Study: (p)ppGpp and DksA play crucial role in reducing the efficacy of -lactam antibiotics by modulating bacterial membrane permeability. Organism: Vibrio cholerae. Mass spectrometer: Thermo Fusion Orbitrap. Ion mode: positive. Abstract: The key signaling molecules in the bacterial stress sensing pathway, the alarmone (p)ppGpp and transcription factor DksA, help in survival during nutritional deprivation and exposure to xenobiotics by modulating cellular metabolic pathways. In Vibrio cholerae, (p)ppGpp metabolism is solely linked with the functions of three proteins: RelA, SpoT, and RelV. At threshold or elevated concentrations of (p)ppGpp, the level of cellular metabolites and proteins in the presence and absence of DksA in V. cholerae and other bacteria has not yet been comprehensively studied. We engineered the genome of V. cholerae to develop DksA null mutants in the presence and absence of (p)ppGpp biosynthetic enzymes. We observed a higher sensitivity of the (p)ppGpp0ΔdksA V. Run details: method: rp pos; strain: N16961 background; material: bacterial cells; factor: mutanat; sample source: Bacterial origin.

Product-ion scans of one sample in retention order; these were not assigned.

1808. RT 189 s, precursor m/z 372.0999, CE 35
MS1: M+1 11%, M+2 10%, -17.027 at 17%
73.047 999
74.046 152
74.050 108
91.058 938
92.057 160
92.061 86
268.001 33
268.979 185
269.979 202
285.011 424
286.011 711
300.064 63
355.070 120
356.072 759

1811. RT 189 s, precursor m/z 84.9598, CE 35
54.444 659
56.965 761
63.149 715
63.290 702
64.544 716
67.055 999
80.408 628

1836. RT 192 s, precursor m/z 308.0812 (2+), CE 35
76.040 203
84.045 999
85.048 159
130.050 734
131.046 82
131.054 109
162.022 78
177.034 172
231.044 159
232.047 109
235.022 81
257.078 84
355.076 81
356.078 106

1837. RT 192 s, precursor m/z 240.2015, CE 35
57.971 730
149.969 854
149.978 684
149.995 999
150.004 781
177.891 714
179.097 701
185.052 985

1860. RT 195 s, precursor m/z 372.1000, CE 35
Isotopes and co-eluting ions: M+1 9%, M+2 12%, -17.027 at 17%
61.011 49
73.047 954
74.047 129
74.051 134
91.058 999
92.057 156
92.061 103
268.979 156
269.979 187
285.011 482
286.011 757
300.063 74
355.072 90
356.072 819

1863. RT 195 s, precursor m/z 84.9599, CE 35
53.501 820
54.033 831
64.587 937
70.844 999
80.433 851

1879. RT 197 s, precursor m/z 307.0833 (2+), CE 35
59.943 76
66.079 76
76.040 225
84.045 999
85.048 78
130.051 704
131.046 89
149.024 154
162.022 103
177.034 170
179.049 81
231.044 287
235.021 122
355.075 203

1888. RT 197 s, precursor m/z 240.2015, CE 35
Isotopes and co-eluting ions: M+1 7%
109.885 549
114.943 696
149.974 553
149.992 999
150.000 878
150.016 518
151.909 546
240.202 671

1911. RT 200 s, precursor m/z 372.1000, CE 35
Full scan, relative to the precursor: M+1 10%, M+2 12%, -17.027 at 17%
73.047 999
74.047 134
74.051 90
75.026 62
91.058 887
92.057 136
92.061 86
268.979 126
269.979 171
285.011 407
286.011 641
300.063 51
355.071 103
356.072 695

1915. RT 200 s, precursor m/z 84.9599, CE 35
66.903 999
67.055 975
69.070 818
69.089 941
71.070 888

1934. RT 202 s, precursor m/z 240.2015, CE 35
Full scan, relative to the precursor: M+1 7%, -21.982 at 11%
69.070 895
77.002 880
93.074 792
106.070 999
186.215 776
209.120 940
240.202 940

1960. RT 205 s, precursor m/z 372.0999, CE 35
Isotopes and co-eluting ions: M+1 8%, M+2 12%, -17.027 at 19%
73.047 999
74.047 177
74.050 104
91.058 853
92.057 143
92.061 89
268.000 73
268.979 158
269.979 244
285.011 407
286.011 676
300.063 52
355.071 107
356.072 761

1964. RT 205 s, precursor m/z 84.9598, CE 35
51.399 676
55.825 771
56.965 999
58.672 869

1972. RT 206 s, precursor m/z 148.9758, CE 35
56.965 220
60.987 76
78.997 113
79.008 34
84.960 999
93.013 50
96.874 35
97.008 214
102.971 94
106.992 62
111.024 133
115.108 43
125.003 88

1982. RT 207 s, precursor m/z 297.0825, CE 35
63.930 133
73.047 717
91.058 405
95.004 108
115.878 100
156.813 109
172.111 90
177.204 90
225.044 310
265.020 252
267.000 892
281.052 834
283.032 999
293.716 118

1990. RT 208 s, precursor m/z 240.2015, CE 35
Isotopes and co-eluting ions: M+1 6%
58.933 567
80.894 668
113.982 651
119.049 633
149.969 652
149.993 999
150.002 651
196.876 670

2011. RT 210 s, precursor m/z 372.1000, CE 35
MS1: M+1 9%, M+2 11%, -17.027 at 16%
73.047 999
74.047 163
74.051 98
91.058 971
92.057 116
92.061 116
268.001 45
268.979 169
269.979 205
285.011 443
286.011 679
300.063 52
355.071 95
356.072 702

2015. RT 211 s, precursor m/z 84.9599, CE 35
64.465 999

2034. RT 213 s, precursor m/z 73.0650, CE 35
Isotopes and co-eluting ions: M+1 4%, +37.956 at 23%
55.055 999
73.065 254

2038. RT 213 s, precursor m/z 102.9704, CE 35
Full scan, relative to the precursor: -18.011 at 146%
50.689 314
55.548 368
56.965 999
65.513 303
73.872 311
84.960 814
88.751 314
96.884 299
98.198 282

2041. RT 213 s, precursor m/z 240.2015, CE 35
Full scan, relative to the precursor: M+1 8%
53.951 733
54.062 975
149.962 706
149.980 956
149.996 999
150.004 878
191.950 697

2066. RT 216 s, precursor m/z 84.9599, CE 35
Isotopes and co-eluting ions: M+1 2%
56.965 962
73.323 999

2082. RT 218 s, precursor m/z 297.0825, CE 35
73.047 653
91.058 287
225.044 266
248.240 112
265.021 138
267.000 999
281.052 694
283.032 879

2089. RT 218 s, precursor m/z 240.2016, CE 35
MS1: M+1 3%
50.904 884
54.898 925
70.971 999
77.080 819
152.932 870

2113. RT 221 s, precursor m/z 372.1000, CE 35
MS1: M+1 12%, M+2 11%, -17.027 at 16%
73.047 999
74.047 165
74.051 101
91.058 960
92.057 178
92.061 104
268.979 158
269.979 210
282.052 30
285.011 456
286.011 705
300.064 39
355.072 108
356.072 706

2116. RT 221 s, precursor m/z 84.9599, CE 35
57.797 939
60.984 809
80.558 999

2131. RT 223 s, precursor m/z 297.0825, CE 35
73.047 637
91.058 345
225.043 260
229.002 129
267.001 803
281.053 937
283.032 999

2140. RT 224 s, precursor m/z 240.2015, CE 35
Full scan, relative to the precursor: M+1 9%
52.006 780
64.923 818
145.994 878
174.180 999

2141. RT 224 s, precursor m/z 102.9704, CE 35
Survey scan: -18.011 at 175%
56.965 999
61.039 349
63.368 297
76.588 344
80.327 307
84.960 673
98.558 330

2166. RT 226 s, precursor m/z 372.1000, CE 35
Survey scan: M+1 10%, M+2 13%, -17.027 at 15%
73.047 999
74.047 145
74.050 101
91.058 939
92.057 140
92.061 94
268.979 165
269.979 220
285.011 460
286.011 675
299.063 49
300.063 63
355.071 81
356.072 630

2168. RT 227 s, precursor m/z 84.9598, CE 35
84.960 999

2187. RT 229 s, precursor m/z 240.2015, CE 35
68.327 451
71.735 423
117.908 540
173.535 999

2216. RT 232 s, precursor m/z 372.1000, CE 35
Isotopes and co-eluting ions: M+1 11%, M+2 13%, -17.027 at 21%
61.011 49
73.047 999
74.047 180
74.051 123
91.058 995
92.057 113
92.061 76
268.000 42
268.979 169
269.979 203
285.011 428
286.011 652
355.071 79
356.072 544

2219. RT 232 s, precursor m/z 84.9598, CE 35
52.578 872
59.003 882
63.239 784
63.662 934
63.772 822
66.775 999
71.446 880

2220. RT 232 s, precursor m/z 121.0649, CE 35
56.965 370
74.645 81
83.331 80
84.960 999
87.439 78
121.065 201

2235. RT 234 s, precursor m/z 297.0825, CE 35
51.072 122
73.047 722
83.025 121
91.058 347
112.918 151
225.044 154
247.858 126
267.000 999
281.052 658
283.031 788

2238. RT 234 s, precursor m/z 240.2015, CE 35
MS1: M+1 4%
98.119 784
145.996 802
200.983 999
216.203 988

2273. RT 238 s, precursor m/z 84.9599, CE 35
56.965 999
63.748 601
65.889 713

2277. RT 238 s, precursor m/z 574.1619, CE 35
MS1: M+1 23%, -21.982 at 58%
73.055 999
121.889 856
141.007 865
179.220 827
185.836 915
194.097 819
343.979 899
416.032 951
535.262 908

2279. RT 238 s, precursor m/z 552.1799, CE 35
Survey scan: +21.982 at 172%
110.085 647
149.973 819
149.990 999
152.057 962
256.731 734
354.178 780
378.149 705
441.957 684

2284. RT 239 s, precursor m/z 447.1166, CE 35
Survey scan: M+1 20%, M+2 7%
73.047 935
75.044 101
91.058 630
149.045 282
151.042 104
167.056 292
225.044 128
326.985 91
343.017 182
344.996 120
359.030 226
360.030 275
361.027 999
431.087 150

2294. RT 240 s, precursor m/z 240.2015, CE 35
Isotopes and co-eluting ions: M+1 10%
79.056 779
154.107 839
201.842 731
234.917 798
240.202 999

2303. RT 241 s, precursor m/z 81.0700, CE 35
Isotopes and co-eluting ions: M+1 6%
79.055 639
81.070 999

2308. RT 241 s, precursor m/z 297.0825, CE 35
73.047 614
91.058 270
225.044 214
265.021 161
266.904 163
267.000 714
281.053 999
283.031 905

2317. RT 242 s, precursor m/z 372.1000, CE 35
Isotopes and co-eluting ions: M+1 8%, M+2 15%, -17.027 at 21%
73.047 999
74.047 129
74.050 101
91.058 859
92.057 125
92.061 74
268.001 51
268.979 160
269.979 195
285.011 461
286.011 698
300.063 60
355.071 108
356.072 743

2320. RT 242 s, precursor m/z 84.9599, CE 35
56.965 842
60.558 773
63.523 966
65.545 742
67.585 999
71.951 921
81.501 777

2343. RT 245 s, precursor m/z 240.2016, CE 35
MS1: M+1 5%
94.064 901
134.037 894
148.863 999
186.099 987

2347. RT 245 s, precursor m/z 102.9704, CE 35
56.965 999
69.965 768
76.960 675

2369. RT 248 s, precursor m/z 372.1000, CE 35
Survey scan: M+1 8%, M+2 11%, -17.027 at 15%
73.047 999
74.047 161
74.050 89
75.026 43
91.058 793
92.057 104
92.061 82
268.980 200
269.979 238
285.011 363
286.011 576
300.063 63
355.071 73
356.072 539

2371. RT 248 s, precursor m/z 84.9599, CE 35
57.040 878
57.265 861
73.657 999

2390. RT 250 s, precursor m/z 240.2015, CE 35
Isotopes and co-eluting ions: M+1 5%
62.998 874
82.998 870
98.111 788
118.125 788
148.076 999
172.873 872
240.203 916

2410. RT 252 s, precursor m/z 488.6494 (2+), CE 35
72.081 71
136.062 999
170.075 83
172.091 277
173.547 103
243.165 154
269.144 114
330.061 93
398.224 134
428.038 326
469.298 377
488.652 193
508.005 296
549.266 233

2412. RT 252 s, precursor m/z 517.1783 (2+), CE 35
72.081 226
136.062 999
142.949 84
229.149 89
300.222 83
330.061 99
428.039 359
472.002 108
507.641 105
508.005 132
517.179 237
526.356 160
563.280 86
606.322 205

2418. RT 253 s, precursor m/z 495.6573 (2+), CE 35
72.081 203
136.062 999
186.107 69
212.086 62
257.180 82
283.160 78
381.245 62
410.028 67
412.239 120
428.039 375
483.313 263
495.659 202
508.005 211
563.280 222

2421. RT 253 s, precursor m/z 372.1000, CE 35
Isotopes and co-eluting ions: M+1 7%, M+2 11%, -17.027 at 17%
73.047 999
74.047 137
74.050 94
91.058 888
92.057 104
92.061 82
266.999 44
268.979 124
269.979 229
285.011 405
286.011 616
300.063 76
355.071 88
356.072 870

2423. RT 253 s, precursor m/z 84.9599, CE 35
50.973 708
52.732 713
65.072 999
72.196 925
73.010 949

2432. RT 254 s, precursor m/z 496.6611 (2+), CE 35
72.081 204
136.062 999
137.066 116
257.181 61
412.240 65
428.039 320
429.042 74
483.313 128
484.316 122
496.660 87
508.005 192
509.009 64
563.280 120
564.283 106

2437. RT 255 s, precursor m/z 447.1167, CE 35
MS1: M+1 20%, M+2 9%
73.047 948
91.058 710
93.054 106
149.045 328
151.042 102
167.056 318
169.053 126
225.044 172
326.986 124
343.017 192
359.031 278
360.031 268
361.027 999
431.089 217

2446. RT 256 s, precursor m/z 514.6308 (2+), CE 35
60.628 241
72.081 831
93.797 239
112.179 248
136.062 999
398.116 529
514.634 668
530.156 292
556.538 270
614.038 262
620.325 312
629.691 262
686.605 250
968.487 244

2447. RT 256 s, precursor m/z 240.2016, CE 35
61.280 829
62.704 913
88.735 927
95.073 919
104.397 956
108.711 999
121.114 892
126.558 970
146.973 995
179.314 951

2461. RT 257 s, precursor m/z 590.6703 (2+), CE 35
97.029 634
128.071 221
138.055 999
144.066 287
168.066 261
173.093 504
186.077 281
239.104 171
302.136 354
319.163 158
388.671 660
389.172 153
502.215 146
592.269 158

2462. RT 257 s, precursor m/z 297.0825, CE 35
73.047 691
91.058 364
155.133 125
225.044 182
265.021 173
267.001 796
271.836 155
281.053 609
283.032 999

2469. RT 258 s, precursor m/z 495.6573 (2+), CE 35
72.081 190
115.033 69
136.062 999
184.091 69
257.180 102
283.160 74
410.027 74
412.240 89
428.039 430
483.313 231
495.659 232
508.004 219
563.281 227
564.284 72

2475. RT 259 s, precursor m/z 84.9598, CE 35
63.835 978
69.371 998
70.472 999
71.354 811

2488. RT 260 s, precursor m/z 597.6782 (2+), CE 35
97.029 488
126.056 145
128.071 166
138.056 999
144.066 191
168.066 247
173.093 554
186.077 241
239.103 142
302.136 261
395.679 575
396.180 161
516.232 264
605.280 396

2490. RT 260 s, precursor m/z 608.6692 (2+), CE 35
128.071 114
138.055 90
173.093 321
200.933 257
239.104 88
249.049 125
296.955 84
302.136 160
329.016 125
347.026 162
426.993 999
427.996 81
516.232 97
605.280 139

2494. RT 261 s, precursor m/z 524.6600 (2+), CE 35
115.033 76
136.062 999
173.548 140
244.112 131
315.186 156
341.165 66
410.028 70
428.038 438
508.005 270
524.663 172
541.320 308
542.322 87
621.287 195
849.302 65

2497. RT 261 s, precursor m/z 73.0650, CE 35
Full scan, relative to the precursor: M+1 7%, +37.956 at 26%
55.054 999
73.065 840

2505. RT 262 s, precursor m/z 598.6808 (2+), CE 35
97.029 506
128.071 185
138.055 999
144.066 196
168.066 237
173.093 523
186.077 173
302.135 233
395.679 195
396.180 335
396.681 184
516.231 179
605.281 254
606.283 174

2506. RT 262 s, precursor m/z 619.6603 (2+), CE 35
97.029 61
173.093 81
200.933 234
222.915 47
249.048 107
296.954 95
329.016 108
347.026 158
426.993 999
427.996 54
448.975 227
627.261 53
812.331 233
813.331 68

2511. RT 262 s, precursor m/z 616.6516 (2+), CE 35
98.060 78
126.056 103
138.055 497
144.066 129
168.066 86
173.092 118
322.117 157
379.133 170
414.652 999
415.154 380
426.992 82
442.967 169
500.168 84
643.227 139

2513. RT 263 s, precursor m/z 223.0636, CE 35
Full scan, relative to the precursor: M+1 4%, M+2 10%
57.077 98
63.931 92
68.056 96
73.047 295
105.070 114
149.024 207
202.189 96
209.013 999
223.065 217

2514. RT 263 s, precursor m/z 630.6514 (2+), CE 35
58.676 46
142.948 111
222.915 176
283.492 46
347.027 78
350.997 175
379.340 44
426.993 142
448.975 999
449.978 112
812.331 153
813.333 53
1077.805 45
1211.903 46

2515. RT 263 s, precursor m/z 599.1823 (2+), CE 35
97.029 456
128.071 238
138.056 999
139.059 231
144.066 257
168.066 159
173.093 531
186.077 195
302.136 181
395.678 155
396.180 295
396.682 339
606.283 201
607.287 152

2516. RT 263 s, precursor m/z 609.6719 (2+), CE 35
97.029 367
128.071 163
138.055 490
173.093 400
200.933 285
239.103 100
249.050 196
296.955 100
302.135 205
329.016 112
347.027 137
426.993 999
427.996 242
428.997 108

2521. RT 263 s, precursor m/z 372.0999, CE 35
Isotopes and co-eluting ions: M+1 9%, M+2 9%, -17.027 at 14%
73.047 946
74.047 138
74.050 70
75.026 48
91.058 999
92.057 134
92.061 112
268.979 159
269.979 197
285.011 437
286.011 706
303.021 50
355.071 126
356.072 787

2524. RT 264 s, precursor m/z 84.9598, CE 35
52.830 753
54.468 826
64.152 853
70.406 858
75.392 878
76.609 976
77.172 885
79.971 999
82.588 899

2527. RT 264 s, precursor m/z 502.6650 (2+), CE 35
72.081 116
86.097 94
136.062 999
137.065 63
200.122 105
271.195 159
395.261 94
410.027 76
428.039 401
497.328 316
498.333 75
502.668 228
508.004 153
577.296 255

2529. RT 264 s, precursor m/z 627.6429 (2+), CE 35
75.405 96
97.029 113
179.121 93
200.933 205
242.658 94
329.016 116
347.027 215
426.993 999
442.968 222
557.825 100
643.227 135
661.992 95
977.442 96
1172.866 96

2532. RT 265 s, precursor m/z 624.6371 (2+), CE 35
60.843 194
97.029 505
138.056 999
168.066 232
186.077 258
301.139 186
328.892 441
336.991 164
346.902 217
416.205 164
458.931 195
517.854 165
547.754 163
888.542 194

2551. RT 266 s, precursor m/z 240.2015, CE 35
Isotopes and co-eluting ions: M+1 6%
87.882 421
105.872 438
149.981 686
149.998 999

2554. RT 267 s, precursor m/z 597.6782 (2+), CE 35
97.029 488
126.055 163
128.071 175
138.056 999
144.066 210
168.066 235
173.093 547
186.077 223
239.103 139
302.136 280
395.679 574
396.180 168
516.232 250
605.281 355

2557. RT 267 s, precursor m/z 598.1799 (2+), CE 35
97.029 483
128.071 171
138.056 999
144.066 192
168.066 231
173.093 522
186.077 187
239.104 157
302.136 230
395.679 362
396.180 293
516.233 213
605.281 269
606.283 135

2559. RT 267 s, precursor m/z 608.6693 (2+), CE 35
128.071 133
138.056 118
173.093 339
200.933 333
239.104 85
249.049 138
296.955 107
302.136 160
329.016 124
347.026 155
426.993 999
516.233 98
605.280 114
790.350 76

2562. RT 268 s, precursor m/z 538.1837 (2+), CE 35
136.062 999
157.134 156
271.160 131
330.061 83
342.233 69
368.212 71
410.029 74
428.039 412
508.006 176
538.185 198
568.366 188
648.332 220
1008.959 66
1011.714 63

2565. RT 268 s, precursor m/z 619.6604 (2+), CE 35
97.029 60
136.299 58
138.055 63
173.093 55
200.933 260
249.049 76
296.955 95
329.016 132
347.027 183
426.993 999
427.997 112
448.975 213
729.860 59
812.329 249

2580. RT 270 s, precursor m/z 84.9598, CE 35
50.312 840
54.071 833
56.272 999
63.915 861
78.844 904

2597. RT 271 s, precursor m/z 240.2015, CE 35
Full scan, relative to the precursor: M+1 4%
52.046 630
112.900 567
132.067 689
240.203 999

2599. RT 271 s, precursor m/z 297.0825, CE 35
70.897 232
73.047 719
91.058 352
186.094 187
186.911 180
225.043 253
251.766 176
267.000 785
281.052 816
283.032 999

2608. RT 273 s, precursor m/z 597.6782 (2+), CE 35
97.029 501
126.056 130
128.071 144
138.056 999
144.066 214
168.066 207
173.093 519
186.077 243
239.104 132
302.136 245
395.678 597
396.180 167
516.233 224
605.281 329

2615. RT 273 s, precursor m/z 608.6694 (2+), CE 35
128.071 140
138.055 81
173.093 335
200.933 262
249.049 107
296.955 127
302.136 153
329.016 110
347.027 175
426.993 999
427.995 93
516.233 132
605.281 159
790.353 103
